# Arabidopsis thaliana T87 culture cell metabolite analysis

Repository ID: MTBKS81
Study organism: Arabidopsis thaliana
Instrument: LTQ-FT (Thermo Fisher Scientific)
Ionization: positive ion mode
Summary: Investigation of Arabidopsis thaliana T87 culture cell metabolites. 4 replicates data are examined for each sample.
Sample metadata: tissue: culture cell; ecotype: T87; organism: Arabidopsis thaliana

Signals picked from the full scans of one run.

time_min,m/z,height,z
26.47,812.880,1.8e4,-
26.48,933.502,2.8e4,3
26.48,824.313,2.1e4,-
26.50,933.670,2.0e4,-
26.52,1039.823,2.1e4,-
26.53,975.188,2.3e4,-
26.53,914.114,1.9e4,-
26.53,266.232,1.7e4,-
26.55,812.656,2.2e4,-
26.55,933.170,1.8e4,-
26.56,845.172,3.9e4,-
26.56,249.206,3.1e4,-
26.56,528.209,2.0e4,-
26.56,783.248,1.5e4,-
26.59,872.497,2.9e4,-
26.61,266.232,2.1e4,-
26.62,604.240,2.7e4,-
26.62,1056.411,1.6e4,-
26.64,638.209,1.6e4,-
26.65,1039.221,2.5e4,-
26.65,698.245,2.4e4,-
26.67,944.608,3.3e4,-
26.67,628.240,2.4e4,-
26.67,1040.013,2.4e4,-
26.67,223.483,1.2e4,-
26.68,989.636,3.8e4,-
26.68,989.444,3.3e4,-
26.68,989.490,2.7e4,-
26.68,1154.184,2.6e4,-
26.68,903.625,2.6e4,-
26.70,831.492,3.3e4,-
26.70,865.973,2.2e4,-
26.70,1498.178,1.6e4,-
26.71,989.587,3.9e4,-
26.71,1093.756,3.4e4,-
26.71,1093.597,3.3e4,-
26.71,991.683,1.8e4,-
26.73,989.729,4.0e4,-
26.73,989.348,3.9e4,-
26.73,1038.868,3.7e4,-
26.73,1039.971,2.2e4,-
26.75,989.538,3.1e4,-
26.75,1093.705,2.9e4,-
26.75,1154.125,1.6e4,-
26.76,944.744,3.9e4,-
26.81,831.413,3.9e4,-
26.81,1135.416,1.7e4,-
26.82,903.315,2.8e4,-
26.82,1078.450,2.8e4,-
26.82,980.452,2.4e4,-
26.82,718.308,2.2e4,-
26.84,903.491,3.2e4,-
26.84,295.267,1.8e4,-
26.85,980.587,3.6e4,-
26.85,980.498,3.5e4,-
26.85,989.398,3.2e4,-
26.85,1019.355,2.2e4,-
26.85,1200.722,2.2e4,-
26.87,1027.093,3.4e4,-
26.87,1027.187,3.4e4,-
26.87,1078.545,2.4e4,-
26.87,926.349,2.0e4,-
26.88,980.635,3.6e4,-
26.88,1027.280,3.6e4,-
26.88,1039.116,3.0e4,-
26.88,822.298,2.8e4,-
26.88,1039.866,2.7e4,-
26.88,266.232,2.0e4,-
26.88,1054.395,1.5e4,-
26.90,1027.234,2.8e4,-
26.90,980.542,2.0e4,-
26.90,490.229,1.7e4,-
26.91,1027.330,3.6e4,-
26.91,944.472,3.2e4,-
26.93,938.127,3.0e4,-
26.93,1268.762,2.4e4,-
26.93,698.246,2.3e4,-
26.94,982.728,2.2e4,-
26.96,546.219,1.3e4,-
26.97,1198.329,1.7e4,-
26.99,252.216,2.5e4,-
27.00,980.771,3.6e4,-
27.00,778.293,2.5e4,-
27.00,1018.538,2.1e4,-
27.00,894.513,1.7e4,-
27.02,503.175,2.0e4,-
27.02,1055.396,1.4e4,-
27.04,1135.152,2.0e4,-
27.04,519.198,1.1e4,-
27.05,1135.363,2.0e4,-
27.07,938.039,2.8e4,-
27.08,266.232,1.5e4,-
27.13,1027.376,4.0e4,-
27.13,1308.611,1.9e4,-
27.13,898.916,1.8e4,-
27.13,926.346,1.6e4,-
27.14,266.232,1.9e4,-
27.14,313.112,1.6e4,-
27.17,313.113,1.3e4,-
27.22,249.206,3.2e4,-
27.28,980.405,2.0e4,-
27.30,968.933,2.2e4,-
27.30,266.232,1.9e4,-
27.31,1162.722,1.7e4,-
27.31,874.940,1.5e4,-
27.33,624.230,3.7e4,-
27.33,1089.925,2.2e4,-
27.33,1162.455,1.7e4,3
27.34,793.331,3.6e4,-
27.34,1162.656,1.5e4,-
27.34,968.990,1.4e4,-
27.36,917.886,3.6e4,-
27.36,1025.933,3.1e4,-
27.36,764.314,2.7e4,1
27.36,1025.874,2.3e4,-
27.36,1025.812,1.5e4,-
27.39,918.043,3.1e4,-
27.39,794.335,1.3e4,-
27.42,457.207,3.2e4,-
27.43,905.706,1.7e4,-
27.48,249.206,3.0e4,-
27.51,1029.416,3.3e4,-
27.56,294.267,1.3e4,-
27.59,626.224,1.8e4,-
27.66,730.272,3.7e4,-
27.66,387.123,3.5e4,-
28.01,1051.382,2.7e4,-
28.03,1051.318,3.9e4,-
28.06,1124.273,3.3e4,-
28.12,1121.206,2.9e4,-
28.13,1204.298,3.9e4,-
28.16,1074.980,3.4e4,-
28.19,1054.133,3.7e4,-
28.24,1124.073,2.5e4,3
28.26,1142.548,3.1e4,-
28.32,992.065,2.3e4,-
28.36,793.331,2.9e4,-
28.39,1121.069,2.5e4,-
28.45,1051.128,3.2e4,-
28.47,1124.072,4.0e4,-
28.50,1121.270,2.4e4,-
28.51,989.417,3.1e4,-
28.53,992.062,3.0e4,-
28.58,937.224,2.5e4,-
28.59,1121.336,2.6e4,-
28.95,886.218,3.7e4,-
29.12,1294.549,3.1e4,-
29.15,932.894,3.7e4,-
29.18,1120.273,3.5e4,-
29.35,782.304,4.0e4,-
29.35,987.593,3.7e4,-
29.38,1122.074,2.9e4,-
29.39,1119.339,3.2e4,-
29.44,249.206,3.2e4,-
29.74,987.647,2.0e4,-
29.77,295.267,2.6e4,-
30.22,905.253,3.9e4,-
30.23,1086.403,2.7e4,-
30.26,1034.766,2.1e4,-
30.31,1143.474,3.6e4,-
30.31,869.165,3.2e4,-
30.36,1086.203,3.2e4,-
30.45,987.592,2.4e4,-
30.83,452.156,2.3e4,-
30.86,1034.575,3.5e4,-
30.86,987.591,2.3e4,-
31.00,295.267,2.3e4,-
31.01,1031.576,3.3e4,-
31.01,992.179,1.6e4,-
31.17,1034.765,3.2e4,-
31.26,1086.451,2.6e4,-
31.30,1034.859,2.3e4,-
31.32,252.217,3.3e4,-
31.34,1034.625,2.4e4,-
31.35,1034.765,3.9e4,-
31.35,987.824,3.0e4,-
31.37,944.830,3.1e4,-
31.41,1034.716,3.8e4,-
31.43,1086.200,3.6e4,-
31.52,987.459,3.0e4,-
31.55,1086.251,3.7e4,-
31.63,944.871,4.0e4,-
31.72,905.338,3.2e4,-
31.72,1143.633,3.1e4,-
31.73,944.786,3.2e4,-
31.75,1086.252,4.0e4,-
31.76,1143.738,3.8e4,-
31.79,1146.051,2.9e4,-
31.79,987.911,2.3e4,-
31.81,1143.372,3.2e4,-
31.82,1035.482,3.1e4,-
31.84,944.699,3.6e4,-
31.85,1342.063,3.6e4,-
31.87,1174.559,4.0e4,-
31.87,1342.207,3.8e4,-
31.87,1342.349,3.7e4,-
31.89,987.731,4.0e4,-
31.93,944.610,3.1e4,-
31.98,869.364,2.6e4,-
32.03,1034.476,3.5e4,-
